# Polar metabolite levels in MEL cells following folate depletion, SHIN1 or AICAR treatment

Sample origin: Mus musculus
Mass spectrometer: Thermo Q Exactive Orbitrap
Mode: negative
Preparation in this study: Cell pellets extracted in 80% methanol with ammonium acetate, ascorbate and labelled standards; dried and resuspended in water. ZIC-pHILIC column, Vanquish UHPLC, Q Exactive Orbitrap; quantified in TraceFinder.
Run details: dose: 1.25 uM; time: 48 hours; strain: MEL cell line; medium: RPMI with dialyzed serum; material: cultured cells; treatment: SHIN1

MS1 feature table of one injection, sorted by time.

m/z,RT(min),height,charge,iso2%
202.952,17.99,7.4e5,-,-
852.712,17.99,5.9e5,1,-
164.964,17.99,5.6e5,-,-
376.370,17.99,4.2e5,-,-
162.967,17.99,4.1e5,-,-
843.384,17.99,3.6e5,-,-
270.928,17.99,3.3e5,-,-
674.269,17.99,3.1e5,2,-
808.061,17.99,3.0e5,-,-
84.009,17.99,2.7e5,-,-
277.924,17.99,2.5e5,-,-
958.676,17.99,2.4e5,-,-
900.695,17.99,2.0e5,-,-
609.794,17.99,1.8e5,-,-
514.818,17.99,1.7e5,-,-
343.384,17.99,1.6e5,-,-
729.412,17.99,1.6e5,-,-
830.719,17.99,1.5e5,-,-
715.757,17.99,1.5e5,-,-
190.955,17.99,1.3e5,-,-
760.078,17.99,1.3e5,-,-
296.919,17.99,1.0e5,-,-
808.721,17.99,9.0e4,-,-
91.720,17.99,8.3e4,-,-
799.728,18.02,8.3e5,1,-
885.696,18.02,4.1e5,1,-
694.266,18.02,2.8e5,2,-
621.286,18.02,2.6e5,2,-
747.247,18.02,2.1e5,-,-
835.376,18.02,2.1e5,-,-
588.299,18.02,1.7e5,-,-
774.730,18.02,1.6e5,-,-
168.961,18.02,1.5e5,-,-
880.694,18.02,1.4e5,-,-
735.237,18.02,1.3e5,-,-
800.055,18.02,1.1e5,-,-
702.252,18.02,9.3e4,-,-
946.667,18.04,9.3e5,1,12
409.356,18.04,6.4e5,-,-
787.720,18.04,4.9e5,1,-
